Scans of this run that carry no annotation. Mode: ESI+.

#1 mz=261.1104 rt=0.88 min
{"masses": [245.066, 215.017],
 "heights": [100, 99]}

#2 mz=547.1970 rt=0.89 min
{"masses": [391.755, 339.112, 338.105, 337.103, 337.028, 336.956, 336.773, 320.804, 233.077, 233.016, 232.981],
 "heights": [3, 6, 19, 100, 4, 3, 3, 4, 14, 3, 3]}

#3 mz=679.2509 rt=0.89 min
{"masses": [421.154, 367.133, 366.137, 365.135, 365.019, 338.115, 338.083, 337.104],
 "heights": [2, 4, 21, 100, 2, 8, 3, 67]}

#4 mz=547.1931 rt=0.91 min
{"masses": [353.196, 338.110, 338.044, 337.108, 337.033, 323.066, 263.064, 234.075, 233.082, 233.017, 163.073],
 "heights": [2, 22, 5, 100, 10, 2, 3, 3, 15, 2, 2]}

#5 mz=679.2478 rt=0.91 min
{"masses": [637.872, 376.837, 368.133, 367.140, 366.140, 366.037, 365.136, 365.044, 344.155, 338.100, 337.104, 337.045],
 "heights": [2, 3, 2, 7, 22, 6, 100, 2, 2, 13, 62, 3]}

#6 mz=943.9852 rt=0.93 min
{"masses": [943.993, 663.369, 660.290, 548.889, 545.985, 478.767, 432.918, 424.485, 365.144, 360.884, 337.104, 285.231, 233.076, 228.986],
 "heights": [100, 5, 4, 4, 5, 4, 4, 6, 4, 4, 7, 4, 5, 5]}

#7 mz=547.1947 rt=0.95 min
{"masses": [427.151, 339.111, 339.095, 338.108, 337.106, 337.031, 336.981, 336.726, 324.035, 317.109, 299.934, 261.110, 239.008, 233.080],
 "heights": [2, 3, 2, 26, 100, 7, 3, 3, 3, 2, 3, 3, 3, 20]}

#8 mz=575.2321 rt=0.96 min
{"masses": [384.039, 366.139, 366.085, 365.139, 365.073, 364.057, 338.108, 337.106, 337.024, 262.114, 261.102, 233.083, 233.051, 98.965],
 "heights": [13, 36, 13, 100, 28, 17, 12, 99, 20, 17, 14, 18, 15, 12]}

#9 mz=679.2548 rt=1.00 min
{"masses": [367.146, 367.117, 366.136, 365.135, 338.098, 337.106, 337.004],
 "heights": [3, 2, 19, 100, 9, 50, 3]}

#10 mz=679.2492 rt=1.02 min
{"masses": [367.137, 366.138, 366.103, 365.137, 339.117, 338.095, 337.104, 197.006],
 "heights": [6, 25, 7, 100, 2, 11, 61, 2]}

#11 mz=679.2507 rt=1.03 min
{"masses": [367.149, 366.137, 366.063, 365.137, 338.113, 338.095, 337.105, 337.044],
 "heights": [2, 26, 3, 100, 9, 8, 47, 4]}

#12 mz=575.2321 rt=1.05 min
{"masses": [557.298, 537.106, 366.143, 366.108, 365.139, 338.083, 337.104, 337.050, 329.201, 261.113, 259.099, 233.066, 227.138, 209.052],
 "heights": [6, 6, 25, 9, 100, 8, 62, 12, 8, 38, 7, 11, 6, 6]}

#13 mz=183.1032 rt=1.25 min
{"masses": [159.968, 97.974],
 "heights": [100, 37]}

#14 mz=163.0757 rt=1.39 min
{"masses": [163.076, 105.033],
 "heights": [100, 32]}

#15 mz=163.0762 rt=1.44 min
{"masses": [163.079, 105.033, 93.774],
 "heights": [100, 35, 11]}

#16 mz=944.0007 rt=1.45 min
{"masses": [943.997, 940.998, 903.018, 902.007, 901.957, 732.063, 661.092, 628.194, 565.957, 561.107, 424.405, 415.897, 318.923, 249.049],
 "heights": [100, 4, 3, 4, 4, 3, 3, 4, 3, 5, 3, 3, 4, 5]}

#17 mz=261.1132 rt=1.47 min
{"masses": [261.110, 236.949, 208.158, 206.991, 183.121, 109.101, 107.041, 105.034],
 "heights": [100, 5, 6, 5, 7, 6, 2, 5]}

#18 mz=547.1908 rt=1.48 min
{"masses": [545.151, 526.992, 461.884, 455.231, 339.105, 338.268, 338.108, 338.012, 337.104, 337.043, 248.157, 233.083, 233.031, 115.955],
 "heights": [2, 3, 2, 3, 8, 2, 18, 2, 100, 5, 3, 14, 2, 3]}

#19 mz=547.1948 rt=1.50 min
{"masses": [532.768, 339.095, 339.065, 338.109, 337.727, 337.106, 337.027, 336.992, 333.218, 301.090, 283.016, 256.958, 234.085, 233.082],
 "heights": [2, 3, 2, 22, 2, 100, 3, 6, 3, 4, 2, 3, 4, 29]}

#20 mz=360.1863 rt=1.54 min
{"masses": [347.341, 343.167, 339.225, 331.172, 331.080, 224.049, 179.068, 165.995, 164.082, 163.181, 163.069, 163.046, 149.058, 105.033],
 "heights": [14, 23, 13, 10, 8, 8, 10, 14, 23, 5, 100, 38, 9, 29]}

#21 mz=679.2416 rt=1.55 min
{"masses": [367.138, 366.138, 365.136, 365.028, 339.113, 338.112, 337.102, 337.051, 243.092],
 "heights": [3, 18, 100, 4, 3, 14, 63, 6, 3]}

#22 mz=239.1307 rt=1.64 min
{"masses": [222.190, 221.156, 221.097, 205.116, 164.078, 164.061, 163.081, 117.098],
 "heights": [26, 25, 20, 26, 17, 11, 100, 31]}

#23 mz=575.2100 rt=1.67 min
{"masses": [513.135, 366.130, 366.071, 365.138, 365.009, 363.178, 339.222, 338.059, 337.114, 337.063, 262.109, 261.111, 243.104, 233.081],
 "heights": [5, 20, 7, 100, 6, 5, 11, 5, 27, 8, 5, 17, 7, 7]}

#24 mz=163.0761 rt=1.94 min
{"masses": [163.078, 123.050, 106.034, 105.059, 105.036, 105.016],
 "heights": [100, 8, 12, 4, 25, 12]}

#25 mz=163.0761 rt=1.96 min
{"masses": [163.073, 139.981, 106.034, 105.028],
 "heights": [100, 14, 23, 16]}

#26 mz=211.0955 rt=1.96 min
{"masses": [167.086, 150.059, 150.035, 149.062, 149.023, 106.037, 105.034],
 "heights": [17, 36, 15, 100, 18, 12, 65]}

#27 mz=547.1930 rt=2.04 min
{"masses": [528.212, 339.104, 339.023, 338.112, 338.077, 338.035, 337.104, 337.003, 336.925, 319.930, 319.025, 234.073, 233.081],
 "heights": [3, 4, 2, 16, 7, 2, 100, 3, 3, 4, 3, 3, 23]}

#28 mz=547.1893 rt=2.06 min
{"masses": [527.498, 365.141, 338.108, 338.061, 337.105, 337.017, 336.953, 283.061, 263.143, 261.118, 234.082, 233.079, 202.035, 109.103],
 "heights": [3, 3, 17, 4, 100, 2, 3, 3, 2, 2, 8, 22, 3, 3]}

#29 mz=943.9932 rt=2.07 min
{"masses": [944.002, 941.856, 921.906, 901.878, 664.308, 633.310, 629.051, 627.223, 467.053, 424.423, 386.458, 330.943, 285.073, 236.934],
 "heights": [100, 4, 4, 6, 5, 4, 4, 5, 4, 4, 4, 6, 4, 6]}

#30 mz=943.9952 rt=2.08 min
{"masses": [943.986, 941.511, 941.023, 738.238, 677.981, 635.281, 634.231, 546.938, 480.482, 439.991, 338.934, 338.111, 337.105, 281.908],
 "heights": [100, 4, 3, 3, 4, 4, 4, 4, 3, 4, 3, 3, 11, 4]}

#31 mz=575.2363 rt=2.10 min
{"masses": [367.133, 366.147, 366.119, 365.140, 365.016, 339.239, 338.109, 338.067, 337.108, 262.179, 261.113, 261.088, 233.083, 199.022],
 "heights": [7, 34, 12, 100, 7, 6, 11, 9, 71, 6, 22, 10, 7, 8]}

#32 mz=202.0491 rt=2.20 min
{"masses": [177.992, 165.105, 155.105, 107.075, 85.104],
 "heights": [100, 40, 64, 90, 72]}

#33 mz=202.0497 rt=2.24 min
{"masses": [202.049, 197.011, 183.096, 132.100, 127.058, 121.095, 105.034, 99.061],
 "heights": [100, 16, 18, 22, 19, 19, 17, 26]}

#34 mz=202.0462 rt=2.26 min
{"masses": [178.959, 139.119, 113.104],
 "heights": [100, 33, 58]}

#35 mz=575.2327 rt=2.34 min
{"masses": [546.736, 366.141, 365.134, 364.924, 339.075, 338.117, 338.084, 337.110, 337.067, 263.118, 262.110, 261.113, 261.083, 233.093],
 "heights": [5, 42, 100, 6, 5, 30, 5, 82, 24, 9, 9, 20, 6, 10]}

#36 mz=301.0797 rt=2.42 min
{"masses": [301.076, 272.943, 269.061, 199.100],
 "heights": [100, 8, 10, 18]}

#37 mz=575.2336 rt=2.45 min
{"masses": [555.382, 366.134, 365.127, 339.110, 338.092, 337.109, 337.066, 311.186, 263.113, 262.111, 261.109, 259.163, 233.077, 165.021],
 "heights": [7, 25, 100, 8, 11, 57, 8, 14, 11, 9, 25, 8, 19, 9]}

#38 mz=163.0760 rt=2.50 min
{"masses": [163.075, 105.034],
 "heights": [100, 28]}

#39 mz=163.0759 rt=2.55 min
{"masses": [105.032, 105.005],
 "heights": [100, 56]}

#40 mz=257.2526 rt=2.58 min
{"masses": [239.122, 233.034, 229.011, 216.905, 207.008, 193.126, 163.060, 150.976, 135.084, 89.053, 83.047],
 "heights": [30, 52, 53, 49, 22, 64, 100, 62, 70, 16, 57]}

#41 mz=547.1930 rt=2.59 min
{"masses": [527.407, 508.974, 507.976, 422.099, 370.342, 339.105, 338.113, 337.104, 336.974, 321.941, 301.067, 235.079, 234.085, 233.082],
 "heights": [2, 3, 3, 2, 2, 6, 22, 100, 4, 2, 2, 2, 2, 14]}

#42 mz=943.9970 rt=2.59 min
{"masses": [943.988, 940.757, 902.034, 873.367, 635.955, 566.956, 566.839, 565.977, 565.926, 545.940, 498.110, 389.065, 337.108, 254.963],
 "heights": [100, 8, 6, 6, 6, 6, 5, 5, 6, 5, 6, 8, 6, 6]}

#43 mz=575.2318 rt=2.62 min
{"masses": [541.170, 419.152, 369.119, 366.131, 365.139, 365.095, 338.120, 338.088, 337.102, 317.015, 311.179, 261.103, 243.102, 113.994],
 "heights": [9, 8, 6, 20, 100, 26, 8, 6, 52, 7, 8, 18, 7, 6]}

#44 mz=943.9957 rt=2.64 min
{"masses": [943.984, 933.541, 788.454, 741.364, 677.919, 657.941, 633.167, 464.086, 431.957, 399.262, 366.152, 365.138, 336.913, 254.792],
 "heights": [100, 11, 7, 7, 12, 10, 12, 7, 7, 10, 10, 11, 8, 7]}

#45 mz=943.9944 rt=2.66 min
{"masses": [943.993, 941.006, 698.165, 678.973, 625.330, 600.997, 565.980, 480.479, 424.937, 356.991, 337.107, 322.960, 310.186, 288.940],
 "heights": [100, 6, 5, 5, 4, 4, 5, 8, 4, 5, 5, 4, 4, 4]}

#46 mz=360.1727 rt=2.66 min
{"masses": [358.122, 353.144, 343.164, 332.899, 299.039, 292.154, 236.127, 214.101, 169.067, 164.078, 163.076, 163.037, 163.003, 105.035],
 "heights": [9, 6, 21, 13, 9, 8, 12, 8, 7, 13, 100, 19, 12, 69]}

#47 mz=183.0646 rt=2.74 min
{"masses": [183.062, 178.984, 177.980, 159.967, 159.943, 142.185, 142.139, 141.961, 97.103, 94.068],
 "heights": [100, 2, 16, 24, 6, 3, 2, 5, 10, 8]}

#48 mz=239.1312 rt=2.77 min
{"masses": [164.082, 163.075, 123.113, 117.088, 105.015, 95.082],
 "heights": [38, 100, 15, 14, 40, 40]}

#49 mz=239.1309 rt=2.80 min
{"masses": [196.984, 188.182, 163.076, 143.014, 137.101, 123.101, 117.084, 106.037, 80.058],
 "heights": [9, 7, 100, 12, 15, 9, 13, 17, 23]}

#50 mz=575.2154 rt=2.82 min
{"masses": [573.182, 367.149, 367.122, 366.142, 365.137, 365.078, 339.105, 338.103, 337.105, 337.016, 262.117, 261.106, 233.082, 233.060],
 "heights": [5, 6, 5, 29, 100, 6, 5, 16, 43, 4, 6, 24, 12, 7]}

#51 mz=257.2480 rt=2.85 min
{"masses": [253.932, 250.942, 240.273, 239.131, 235.048, 216.112, 163.076, 106.033, 105.028, 97.104, 89.055],
 "heights": [100, 66, 26, 68, 48, 49, 82, 73, 52, 57, 68]}

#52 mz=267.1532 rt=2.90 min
{"masses": [267.155, 265.140, 263.076, 251.212, 251.168, 250.100, 239.067, 209.098, 207.147, 158.905, 153.130, 135.114, 105.027, 98.969],
 "heights": [100, 12, 9, 8, 14, 11, 13, 14, 13, 13, 11, 9, 10, 16]}

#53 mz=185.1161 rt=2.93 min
{"masses": [167.090, 163.931, 163.127, 163.021, 159.970, 147.084, 115.979],
 "heights": [100, 51, 62, 59, 83, 84, 58]}

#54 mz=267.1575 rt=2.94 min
{"masses": [261.003, 247.245, 216.947, 149.107, 145.100, 123.115, 98.109, 97.104],
 "heights": [65, 63, 83, 60, 66, 39, 71, 100]}

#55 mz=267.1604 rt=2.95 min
{"masses": [267.158, 249.144, 249.006, 245.055, 231.143, 178.999, 170.064, 123.120],
 "heights": [100, 10, 9, 5, 10, 9, 10, 14]}

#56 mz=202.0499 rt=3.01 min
{"masses": [202.050, 185.033, 183.073, 165.114, 130.041, 119.914, 98.068, 85.100],
 "heights": [100, 7, 9, 9, 14, 6, 11, 12]}

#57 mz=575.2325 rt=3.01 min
{"masses": [422.964, 367.138, 366.144, 366.108, 366.088, 365.139, 365.102, 346.995, 338.118, 338.093, 337.102, 261.105, 234.080, 209.124],
 "heights": [6, 7, 38, 9, 9, 100, 37, 6, 9, 20, 54, 22, 7, 7]}

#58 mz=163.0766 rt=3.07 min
{"masses": [107.087, 105.031],
 "heights": [72, 100]}

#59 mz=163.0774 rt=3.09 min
{"masses": [163.078, 105.034, 104.943, 101.090],
 "heights": [100, 55, 8, 10]}

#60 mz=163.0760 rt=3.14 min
{"masses": [163.074, 105.033],
 "heights": [100, 24]}

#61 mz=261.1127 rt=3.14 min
{"masses": [245.042, 243.111, 227.169, 188.178, 184.903],
 "heights": [86, 100, 86, 86, 84]}

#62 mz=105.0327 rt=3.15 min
{"masses": [105.033, 83.788],
 "heights": [100, 18]}

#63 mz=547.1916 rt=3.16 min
{"masses": [526.891, 407.041, 364.972, 339.105, 339.063, 338.108, 337.171, 337.100, 238.967, 234.080, 233.080, 175.989],
 "heights": [3, 3, 3, 7, 3, 25, 3, 100, 3, 2, 13, 3]}

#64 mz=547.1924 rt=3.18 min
{"masses": [526.976, 365.116, 339.124, 339.096, 338.112, 337.208, 337.105, 336.996, 235.085, 233.066, 229.929],
 "heights": [2, 3, 6, 4, 23, 2, 100, 2, 2, 13, 2]}

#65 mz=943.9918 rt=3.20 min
{"masses": [943.993, 788.788, 723.517, 682.156, 545.901, 522.127, 480.907, 454.938, 407.052, 389.057, 355.120, 337.104, 280.901, 227.923],
 "heights": [100, 8, 7, 11, 8, 7, 8, 7, 7, 11, 7, 9, 8, 7]}

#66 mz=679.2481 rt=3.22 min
{"masses": [367.144, 366.141, 365.136, 339.114, 338.108, 337.106, 337.029],
 "heights": [3, 22, 100, 2, 9, 50, 2]}

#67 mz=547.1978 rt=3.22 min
{"masses": [545.257, 545.108, 420.850, 347.195, 339.084, 338.114, 337.106, 336.935, 320.913, 311.220, 234.083, 233.076, 131.982],
 "heights": [3, 3, 3, 2, 3, 17, 100, 3, 2, 2, 4, 11, 2]}

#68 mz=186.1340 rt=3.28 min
{"masses": [186.133, 182.003, 181.849, 181.125, 181.092, 169.064, 168.960, 167.113, 164.115, 163.118, 163.087, 146.107, 145.106, 111.095],
 "heights": [100, 10, 4, 25, 9, 7, 7, 7, 16, 50, 9, 11, 16, 10]}

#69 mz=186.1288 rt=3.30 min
{"masses": [184.119, 181.135, 181.026, 169.093, 167.113, 164.999, 164.113, 163.116, 163.089, 145.103, 137.134, 128.943, 97.069, 75.026],
 "heights": [16, 30, 19, 14, 15, 14, 14, 100, 27, 21, 14, 21, 20, 25]}

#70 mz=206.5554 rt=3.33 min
{"masses": [205.027, 191.043, 163.091, 160.987, 115.991, 105.031],
 "heights": [20, 12, 22, 23, 21, 100]}

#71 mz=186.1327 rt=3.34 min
{"masses": [186.133, 181.090, 170.080, 169.075, 163.116, 163.066, 163.049, 146.102, 127.077, 121.103, 121.052, 118.052, 105.001, 78.000],
 "heights": [100, 10, 8, 9, 41, 9, 13, 13, 13, 14, 5, 14, 14, 10]}

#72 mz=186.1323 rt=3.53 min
{"masses": [181.126, 164.056, 163.116, 162.967, 143.074, 118.978, 93.040],
 "heights": [72, 5, 100, 21, 18, 18, 12]}

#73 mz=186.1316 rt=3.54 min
{"masses": [186.130, 183.132, 181.131, 164.118, 163.116, 145.108, 143.992, 139.111, 128.097, 127.096, 105.033, 87.029, 85.066, 79.019],
 "heights": [100, 11, 20, 12, 98, 11, 9, 14, 10, 20, 9, 13, 10, 10]}

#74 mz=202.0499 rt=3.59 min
{"masses": [202.053, 189.026, 185.117, 116.002],
 "heights": [100, 17, 16, 14]}

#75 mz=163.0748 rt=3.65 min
{"masses": [163.073, 105.040],
 "heights": [100, 18]}

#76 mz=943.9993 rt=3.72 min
{"masses": [901.983, 769.942, 686.743, 657.889, 605.050, 598.008, 502.887, 427.080, 421.065, 399.116, 389.161, 377.842, 364.932, 241.090],
 "heights": [52, 86, 56, 63, 56, 100, 51, 61, 70, 59, 54, 54, 69, 69]}

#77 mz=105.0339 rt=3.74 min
{"masses": [105.033, 105.011],
 "heights": [100, 45]}

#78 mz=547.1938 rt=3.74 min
{"masses": [338.106, 337.106, 311.917, 233.082],
 "heights": [20, 100, 2, 13]}

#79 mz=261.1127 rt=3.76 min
{"masses": [259.157, 257.100, 245.055, 237.943, 214.179, 125.054],
 "heights": [100, 23, 21, 96, 81, 53]}

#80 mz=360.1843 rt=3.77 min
{"masses": [343.090, 339.220, 308.199, 305.129, 259.157, 243.056, 165.079, 164.083, 163.076, 162.902, 121.032, 106.042, 105.034, 105.008],
 "heights": [8, 10, 6, 6, 7, 8, 5, 19, 100, 6, 9, 7, 10, 6]}

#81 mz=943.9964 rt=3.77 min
{"masses": [943.988, 940.985, 864.912, 790.007, 665.284, 663.321, 658.995, 633.338, 389.192, 377.901, 377.867, 339.193, 321.020, 196.836],
 "heights": [100, 6, 6, 4, 5, 4, 7, 5, 6, 6, 6, 6, 5, 3]}

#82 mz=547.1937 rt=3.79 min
{"masses": [542.152, 502.980, 449.223, 419.069, 407.047, 365.137, 364.042, 339.118, 338.105, 337.106, 335.221, 233.077, 185.045, 183.953],
 "heights": [2, 3, 2, 4, 2, 4, 3, 5, 11, 100, 2, 16, 2, 2]}

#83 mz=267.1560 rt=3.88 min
{"masses": [267.152, 263.080, 263.031, 261.035, 250.146, 249.151, 247.843, 243.097, 233.075, 207.140, 205.195, 191.149, 185.127, 143.114],
 "heights": [100, 16, 27, 14, 19, 20, 9, 17, 16, 21, 16, 17, 25, 24]}

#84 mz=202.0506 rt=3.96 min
{"masses": [202.050, 183.142, 167.101, 97.991, 97.061],
 "heights": [100, 10, 11, 11, 12]}

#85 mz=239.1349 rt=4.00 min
{"masses": [215.010, 175.107, 164.039, 163.196, 163.073, 139.149, 109.097, 105.028, 95.084],
 "heights": [7, 18, 25, 5, 100, 28, 23, 52, 26]}

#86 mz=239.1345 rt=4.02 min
{"masses": [193.120, 185.142, 172.996, 164.082, 164.056, 163.076, 163.021, 117.087, 105.034, 105.018],
 "heights": [12, 8, 10, 9, 11, 100, 6, 16, 10, 4]}

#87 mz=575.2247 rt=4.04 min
{"masses": [573.189, 541.213, 366.138, 366.101, 366.063, 365.143, 338.105, 337.102, 313.090, 262.114, 261.107, 261.070, 233.063, 163.066],
 "heights": [4, 3, 18, 8, 3, 79, 22, 100, 4, 13, 25, 3, 5, 3]}

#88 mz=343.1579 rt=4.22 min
{"masses": [333.204, 326.252, 325.009, 321.198, 302.024, 298.991, 225.140, 165.084, 164.082, 163.077, 163.027, 128.061, 105.034, 105.012],
 "heights": [4, 4, 4, 3, 3, 3, 3, 2, 15, 100, 7, 3, 28, 3]}

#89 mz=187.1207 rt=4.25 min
{"masses": [187.121, 181.954, 165.091, 145.112, 141.100],
 "heights": [100, 5, 11, 13, 9]}

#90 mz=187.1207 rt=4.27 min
{"masses": [187.125, 170.058, 163.114, 152.029],
 "heights": [100, 14, 11, 11]}

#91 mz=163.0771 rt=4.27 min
{"masses": [163.079, 105.030, 105.019],
 "heights": [100, 17, 21]}

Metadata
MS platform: maXis
Run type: blank
Method: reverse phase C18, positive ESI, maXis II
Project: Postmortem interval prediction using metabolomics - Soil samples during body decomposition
